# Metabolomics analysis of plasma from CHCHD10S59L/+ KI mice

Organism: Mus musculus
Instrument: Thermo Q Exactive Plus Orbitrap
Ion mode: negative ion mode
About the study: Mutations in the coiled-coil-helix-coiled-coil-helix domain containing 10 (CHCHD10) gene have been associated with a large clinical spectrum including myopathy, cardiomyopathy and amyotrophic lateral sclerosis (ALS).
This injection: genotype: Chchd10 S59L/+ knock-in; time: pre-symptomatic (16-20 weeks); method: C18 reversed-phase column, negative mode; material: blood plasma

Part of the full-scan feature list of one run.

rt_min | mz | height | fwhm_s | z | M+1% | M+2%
14.38 | 395.278 | 3.0e5 | 2 | - | - | -
14.39 | 508.341 | 4.2e5 | 6 | - | - | -
14.39 | 84.989 | 2.9e5 | 108 | - | - | -
14.39 | 114.989 | 2.0e5 | 8 | - | - | -
14.39 | 131.034 | 1.9e5 | 24 | - | - | -
14.39 | 834.297 | 1.8e5 | 5 | - | - | -
14.39 | 840.314 | 3.6e5 | 5 | 1 | 33 | -
14.39 | 698.321 | 3.6e5 | 5 | 1 | 37 | -
14.39 | 772.326 | 6.1e5 | 6 | 1 | 38 | -
14.39 | 100.932 | 2.6e5 | 13 | - | - | -
14.39 | 378.276 | 1.6e5 | 15 | - | - | -
14.40 | 622.374 | 3.1e5 | 12 | 1 | 37 | -
14.40 | 640.293 | 2.6e5 | 9 | - | - | -
14.41 | 269.188 | 1.5e5 | 10 | - | - | -
14.41 | 224.129 | 1.5e5 | 9 | - | - | -
14.41 | 384.162 | 3.4e5 | 6 | - | - | -
14.42 | 114.933 | 6.7e5 | 5 | - | - | -
14.42 | 396.218 | 2.5e5 | 2 | - | - | -
14.42 | 850.546 | 2.4e5 | 7 | - | - | -
14.42 | 256.156 | 1.5e5 | 8 | - | - | -
14.42 | 442.167 | 4.4e5 | 5 | - | - | -
14.42 | 437.201 | 1.7e5 | 3 | - | - | -
14.43 | 453.179 | 7.0e5 | 3 | 1 | 27 | -
14.43 | 521.166 | 5.3e5 | 3 | 1 | 25 | -
14.43 | 403.164 | 5.1e5 | 3 | 1 | 17 | 37
14.43 | 589.154 | 4.0e5 | 4 | - | - | -
14.43 | 400.156 | 2.3e5 | 5 | 1 | 29 | -
14.43 | 595.426 | 1.9e5 | 2 | - | - | -
14.43 | 157.011 | 1.8e5 | 72 | - | - | -
14.43 | 731.403 | 1.6e5 | 2 | 1 | 31 | -
14.43 | 353.164 | 1.6e5 | 3 | - | - | -
14.43 | 369.214 | 1.5e5 | 3 | - | - | -
14.43 | 459.196 | 8.6e5 | 3 | 1 | 18 | -
14.43 | 601.444 | 2.1e5 | 2 | 1 | 36 | -
14.43 | 533.456 | 1.9e5 | 2 | 1 | 32 | -
14.43 | 663.413 | 1.8e5 | 2 | 1 | 66 | 18
14.43 | 731.146 | 1.5e5 | 4 | 1 | 30 | -
14.44 | 527.183 | 5.3e5 | 3 | 1 | 34 | -
14.44 | 595.171 | 3.1e5 | 3 | 1 | 31 | -
14.44 | 663.159 | 2.5e5 | 3 | 1 | 27 | -
14.44 | 341.270 | 1.9e5 | 3 | 1 | 28 | -
14.45 | 401.310 | 2.0e5 | 16 | - | - | -
14.45 | 725.129 | 1.8e5 | 5 | 1 | 30 | -
14.45 | 657.141 | 2.4e5 | 4 | - | - | -
14.45 | 112.996 | 1.6e5 | 2 | - | - | -
14.46 | 694.431 | 2.5e5 | 6 | - | - | -
14.47 | 447.333 | 2.2e5 | 3 | - | - | -
14.47 | 402.302 | 2.7e5 | 3 | - | - | -
14.47 | 281.143 | 2.5e5 | 13 | - | - | -
14.49 | 479.375 | 2.2e5 | 3 | - | - | -
14.51 | 242.176 | 6.8e5 | 2 | 1 | 12 | -
14.51 | 114.933 | 6.9e5 | 5 | - | - | -
14.51 | 473.283 | 1.6e5 | 1 | - | - | -
14.53 | 704.452 | 1.5e5 | 6 | 1 | 53 | -
14.54 | 498.931 | 5.1e5 | 11 | 1 | 13 | -
14.55 | 718.431 | 1.7e5 | 5 | - | - | -
14.55 | 114.989 | 2.1e5 | 14 | - | - | -
14.56 | 100.932 | 3.0e5 | 20 | - | - | -
14.56 | 114.933 | 7.0e5 | 2 | - | - | -
14.56 | 453.271 | 2.6e5 | 3 | - | - | -
14.56 | 75.007 | 2.1e5 | 61 | - | - | -
14.56 | 354.302 | 1.7e5 | 2 | - | - | -
14.57 | 594.379 | 4.9e5 | 9 | 1 | 36 | -
14.57 | 186.113 | 2.3e5 | 3 | - | - | -
14.57 | 130.983 | 1.5e5 | 7 | - | - | -
14.58 | 724.442 | 1.7e5 | 5 | - | - | -
14.58 | 342.873 | 1.8e5 | 40 | - | - | -
14.59 | 479.195 | 2.5e5 | 3 | - | - | -
14.59 | 615.170 | 2.0e5 | 3 | 1 | 31 | -
14.59 | 349.236 | 5.2e5 | 2 | 1 | 19 | -
14.59 | 381.174 | 4.8e5 | 3 | 1 | 27 | -
14.59 | 411.207 | 2.9e5 | 3 | 1 | 28 | -
14.59 | 547.182 | 2.6e5 | 3 | 1 | 24 | -
14.60 | 114.933 | 6.4e5 | 4 | - | - | -
14.60 | 417.224 | 3.9e5 | 2 | 1 | 23 | -
14.60 | 485.212 | 2.3e5 | 3 | 1 | 24 | -
14.60 | 410.177 | 2.3e5 | 4 | 1 | 36 | -
14.60 | 553.199 | 2.0e5 | 3 | 1 | 33 | -
14.60 | 751.145 | 1.5e5 | 2 | - | - | -
14.60 | 621.187 | 1.4e5 | 3 | - | - | -
14.63 | 692.452 | 6.5e5 | 5 | 1 | 34 | 10
14.63 | 513.428 | 1.6e5 | 2 | 1 | 34 | -
14.63 | 599.374 | 1.6e5 | 2 | 1 | 51 | -
14.65 | 114.933 | 6.5e5 | 2 | - | - | -
14.66 | 341.180 | 1.6e5 | 19 | - | - | -
14.66 | 142.928 | 1.4e5 | 25 | - | - | -
14.67 | 295.185 | 2.1e5 | 19 | - | - | -
14.67 | 115.887 | 1.4e5 | 7 | - | - | -
14.68 | 295.175 | 5.7e5 | 22 | 1 | 21 | -
14.68 | 362.171 | 2.7e5 | 18 | 1 | 14 | -
14.68 | 832.537 | 2.1e5 | 10 | - | - | -
14.68 | 429.154 | 4.1e5 | 20 | - | - | -
14.69 | 833.612 | 2.0e5 | 29 | - | - | -
14.71 | 737.142 | 2.6e5 | 21 | - | - | -
14.71 | 497.142 | 2.4e5 | 18 | - | - | -
14.71 | 804.577 | 1.9e5 | 31 | - | - | -
14.71 | 100.925 | 5.0e5 | 30 | - | - | -
14.71 | 754.489 | 3.6e5 | 6 | - | - | -
14.72 | 114.933 | 5.9e5 | 2 | - | - | -
14.72 | 722.462 | 1.7e5 | 5 | - | - | -
14.73 | 755.492 | 1.9e5 | 6 | - | - | -
14.74 | 736.139 | 3.6e5 | 28 | - | - | -
14.75 | 802.562 | 2.4e5 | 34 | - | - | -
14.75 | 114.989 | 1.8e5 | 9 | - | - | -
14.76 | 565.130 | 1.5e5 | 16 | - | - | -
14.76 | 395.242 | 1.7e5 | 2 | 1 | 35 | -
14.77 | 100.925 | 5.4e5 | 12 | - | - | -
14.77 | 582.378 | 3.8e5 | 10 | - | - | -
14.77 | 115.932 | 2.9e5 | 4 | - | - | -
14.78 | 313.239 | 8.5e5 | 2 | 1 | 21 | -
14.78 | 381.226 | 1.5e5 | 3 | - | - | -
14.79 | 835.556 | 1.8e5 | 5 | 1 | 35 | -
14.79 | 732.447 | 1.6e5 | 6 | 1 | 49 | -
14.80 | 832.608 | 3.1e5 | 31 | - | - | -
14.80 | 834.552 | 4.0e5 | 5 | - | - | -
14.81 | 114.933 | 6.6e5 | 27 | - | - | -
14.82 | 467.287 | 2.4e5 | 3 | - | - | -
14.82 | 866.578 | 1.5e5 | 18 | - | - | -
14.84 | 433.334 | 3.0e5 | 2 | 1 | 22 | -
14.88 | 117.924 | 5.3e5 | 7 | - | - | -
14.88 | 299.260 | 1.5e5 | 3 | - | - | -
14.89 | 830.593 | 3.4e5 | 33 | - | - | -
14.89 | 114.989 | 1.9e5 | 1 | - | - | -
14.89 | 850.546 | 1.5e5 | 7 | 1 | 48 | -
14.91 | 101.023 | 1.7e5 | 5 | - | - | -
14.92 | 830.521 | 1.7e5 | 8 | - | - | -
14.92 | 355.322 | 2.5e5 | 3 | 1 | 23 | -
14.92 | 61.987 | 1.9e5 | 58 | - | - | -
14.92 | 554.383 | 1.7e5 | 11 | - | - | -
14.92 | 380.317 | 1.6e5 | 3 | - | - | -
14.93 | 437.306 | 1.7e5 | 2 | 1 | 30 | -
14.93 | 161.947 | 1.4e5 | 24 | - | - | -
14.94 | 97.930 | 2.4e5 | 7 | - | - | -
14.94 | 858.554 | 1.5e5 | 6 | - | - | -
14.94 | 831.597 | 1.6e5 | 30 | - | - | -
14.95 | 597.305 | 1.6e5 | 20 | 1 | 38 | -
14.95 | 173.925 | 5.3e5 | 26 | - | - | -
14.95 | 100.932 | 2.3e5 | 15 | - | - | -
14.97 | 146.960 | 5.1e5 | 19 | - | - | -
14.98 | 835.555 | 6.6e5 | 5 | - | - | -
14.98 | 465.305 | 2.3e5 | 19 | - | - | -
14.98 | 721.290 | 1.7e5 | 14 | - | - | -
15.00 | 718.857 | 4.3e5 | 23 | - | - | -
15.00 | 712.840 | 2.3e5 | 22 | - | - | -
15.00 | 856.536 | 1.8e5 | 9 | - | - | -
15.00 | 792.862 | 1.7e5 | 5 | - | - | -
15.00 | 724.874 | 3.0e5 | 15 | - | - | -
15.00 | 786.844 | 2.5e5 | 14 | - | - | -
15.00 | 97.930 | 1.8e5 | 1 | - | - | -
15.01 | 130.983 | 1.5e5 | 6 | - | - | -
15.01 | 780.827 | 1.5e5 | 7 | - | - | -
15.02 | 114.989 | 2.4e5 | 14 | - | - | -
15.04 | 420.243 | 2.0e5 | 3 | - | - | -
15.04 | 413.223 | 6.4e5 | 4 | 1 | 23 | -
15.05 | 419.240 | 8.0e5 | 4 | - | - | -
15.05 | 487.227 | 5.8e5 | 3 | - | - | -
15.05 | 384.192 | 5.3e5 | 3 | 1 | 15 | -
15.05 | 481.210 | 4.9e5 | 4 | 1 | 26 | -
15.05 | 623.202 | 3.2e5 | 4 | 1 | 27 | -
15.05 | 412.193 | 3.0e5 | 5 | - | - | -
15.05 | 753.160 | 2.5e5 | 4 | 1 | 28 | -
15.05 | 449.295 | 1.5e5 | 3 | - | - | -
15.05 | 555.215 | 4.4e5 | 3 | 1 | 33 | -
15.05 | 617.185 | 4.2e5 | 4 | 1 | 30 | -
15.05 | 470.198 | 4.0e5 | 4 | - | - | -
15.05 | 431.195 | 3.9e5 | 3 | 1 | 23 | 47
15.05 | 549.198 | 3.8e5 | 4 | 1 | 36 | -
15.05 | 428.188 | 3.0e5 | 3 | 1 | 35 | -
15.05 | 685.173 | 2.4e5 | 4 | 1 | 31 | -
15.05 | 821.149 | 1.9e5 | 4 | - | - | -
15.05 | 759.177 | 1.8e5 | 4 | - | - | -
15.05 | 456.219 | 1.7e5 | 5 | - | - | -
15.05 | 329.270 | 1.6e5 | 3 | - | - | -
15.06 | 691.190 | 2.7e5 | 3 | 1 | 26 | -
15.07 | 89.023 | 8.2e5 | 51 | - | - | -
15.08 | 146.960 | 5.6e5 | 65 | - | - | -
15.08 | 666.061 | 3.2e5 | 41 | 1 | 50 | -
15.09 | 115.907 | 2.8e5 | 2 | - | - | -
15.09 | 429.214 | 2.2e5 | 3 | - | - | -
15.09 | 112.972 | 1.4e5 | 2 | - | - | -
15.10 | 375.294 | 4.9e5 | 6 | 1 | 25 | -
15.10 | 515.122 | 1.8e5 | 12 | - | - | -
15.11 | 115.932 | 3.7e5 | 4 | - | - | -
15.11 | 112.997 | 2.0e5 | 6 | - | - | -
15.12 | 832.607 | 2.4e5 | 3 | - | - | -
15.13 | 830.593 | 2.3e5 | 4 | - | - | -
15.14 | 117.018 | 2.0e5 | 2 | - | - | -
15.14 | 114.989 | 1.9e5 | 1 | - | - | -
15.14 | 281.143 | 1.6e5 | 15 | - | - | -
15.15 | 636.351 | 1.6e5 | 13 | 1 | 32 | -
15.16 | 100.925 | 4.9e5 | 15 | - | - | -
15.16 | 114.989 | 2.1e5 | 1 | - | - | -
15.17 | 84.989 | 2.9e5 | 71 | - | - | -
15.17 | 100.932 | 2.5e5 | 8 | - | - | -
15.17 | 134.894 | 3.2e5 | 3 | - | - | -
15.17 | 383.190 | 3.0e5 | 2 | - | - | -
15.17 | 114.989 | 2.3e5 | 2 | - | - | -
15.17 | 97.930 | 2.3e5 | 23 | - | - | -
15.18 | 462.964 | 1.5e5 | 5 | - | - | -
15.21 | 580.340 | 1.7e5 | 3 | 1 | 55 | -
